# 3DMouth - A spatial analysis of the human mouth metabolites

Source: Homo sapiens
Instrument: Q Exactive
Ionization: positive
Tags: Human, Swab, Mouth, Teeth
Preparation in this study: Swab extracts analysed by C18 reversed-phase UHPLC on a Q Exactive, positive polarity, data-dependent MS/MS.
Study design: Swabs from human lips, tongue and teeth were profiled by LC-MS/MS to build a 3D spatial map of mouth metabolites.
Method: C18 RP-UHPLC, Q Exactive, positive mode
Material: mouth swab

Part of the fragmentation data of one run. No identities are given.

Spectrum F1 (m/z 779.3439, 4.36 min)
779.3450:999 762.3896:6 761.3827:5 481.2729:6 436.1788:10 435.1749:18 305.1636:6 261.1331:28 220.0833:7 219.0762:52 218.1132:5 217.1067:24 199.0996:5 177.1145:6 173.0809:33 156.0757:6 155.0701:64 133.0876:22 111.0456:11 103.0769:7 89.0602:40

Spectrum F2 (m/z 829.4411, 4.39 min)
521.2577:24 477.2319:55 433.2061:72 389.1798:87 345.1538:21 305.1588:37 261.1328:135 218.1100:26 217.1067:258 199.0962:57 181.0856:45 177.1119:25 174.0841:31 173.0807:375 156.0734:86 155.0700:999 137.0596:83 133.0858:147 129.0546:63 127.0754:47 113.0598:26 111.0442:167 109.0650:46 101.0600:32 89.0601:300 87.0445:47 83.0496:65 81.0704:22

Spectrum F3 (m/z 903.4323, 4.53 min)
650.3085:44 649.3060:95 581.2706:53 434.2089:51 433.2064:195 389.1797:60 365.1703:187 303.1338:60 261.1331:112 260.1105:53 259.1074:314 241.0967:43 231.1124:64 218.1101:40 217.1068:383 215.1174:37 213.1020:86 199.0962:41 193.0970:206 175.0868:48 175.0501:41 173.0807:303 156.0734:85 155.0701:999 149.0708:162 129.0546:64 111.0443:192 83.0496:65

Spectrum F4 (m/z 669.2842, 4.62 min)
477.2327:56 435.1742:47 433.2063:92 390.1834:33 389.1801:178 345.1543:29 325.1388:46 281.1128:75 263.1023:59 261.1328:127 237.0864:65 220.0796:70 219.0762:543 218.1102:43 217.1068:412 199.0963:36 193.0970:28 175.0500:33 174.0839:35 173.0808:380 156.0735:92 155.0701:999 129.0547:58 127.0755:47 111.0443:179 107.0705:31 89.0602:63 83.0497:64

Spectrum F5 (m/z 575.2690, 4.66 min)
575.2689:80 441.2127:46 403.1956:55 360.1385:23 359.1336:124 217.1068:70 188.0996:94 187.0963:822 173.0807:42 167.0813:235 161.0807:63 156.0734:98 155.0701:999 149.0708:44 143.0702:63 129.0546:127 127.0754:45 123.0917:38 115.0755:98 113.0598:23 111.0442:257 103.0757:40 99.0808:26 97.0652:21 89.0601:26 83.0860:28 83.0497:84

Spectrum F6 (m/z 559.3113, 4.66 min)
442.2159:22 441.2126:68 360.1374:83 359.1344:354 315.1445:44 217.1067:22 173.0807:42 168.0849:91 167.0813:999 155.0701:62 149.0708:180 123.0917:150 103.0757:23 89.0601:23 83.0860:59

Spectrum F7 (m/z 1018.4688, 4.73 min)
631.2278:25 361.1497:95 360.1430:999 273.0645:61 252.0939:56 251.0798:68 187.0990:31 181.0620:39 173.0806:21 155.0701:121 111.0442:30

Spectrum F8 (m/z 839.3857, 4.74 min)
821.3786:26 606.2820:27 605.2794:64 477.2332:23 434.2106:29 433.2061:137 390.1824:39 389.1798:180 345.1535:45 261.1328:103 218.1102:43 217.1067:365 199.0965:34 174.0840:50 173.0806:518 156.0734:87 155.0701:999 129.0546:57 127.0753:32 111.0443:158 101.0599:29 89.0600:20 83.0496:66

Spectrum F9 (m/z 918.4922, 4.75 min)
477.2325:59 433.2063:81 404.1995:32 403.1956:150 389.1801:51 359.1693:28 305.1586:23 262.1365:23 261.1329:172 217.1068:187 199.0961:29 188.0996:81 187.0963:831 174.0841:23 173.0807:232 161.0806:38 156.0734:89 155.0701:999 143.0702:38 137.0596:34 133.0859:40 129.0546:89 127.0754:33 115.0755:46 111.0442:202 101.0600:26 89.0601:73 83.0496:71

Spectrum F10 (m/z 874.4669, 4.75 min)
477.2332:59 433.2063:84 404.1995:39 403.1958:169 393.2109:31 389.1796:49 359.1690:33 305.1594:28 261.1329:179 218.1101:26 217.1068:207 199.0961:34 188.0997:80 187.0963:791 173.0807:272 161.0806:50 156.0734:84 155.0701:999 143.0702:38 137.0596:38 133.0858:41 129.0546:92 127.0754:35 115.0755:51 111.0442:196 101.0599:25 89.0601:72 83.0496:63

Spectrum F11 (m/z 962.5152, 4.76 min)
477.2324:65 434.2101:22 433.2062:70 404.1991:38 403.1958:176 389.1803:54 359.1687:24 305.1591:28 262.1365:24 261.1329:186 217.1068:186 199.0961:35 188.0997:78 187.0963:824 173.0807:239 161.0806:39 156.0735:83 155.0701:999 143.0701:38 137.0596:40 133.0859:47 129.0546:88 127.0754:39 115.0755:48 111.0443:198 101.0600:27 89.0601:90 83.0497:67

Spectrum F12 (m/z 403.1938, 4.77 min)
359.1696:36 188.0997:24 187.0963:207 156.0734:103 155.0701:999 143.0703:22 129.0546:87 127.0754:54 115.0756:35 113.0598:31 111.0443:165 83.0496:85
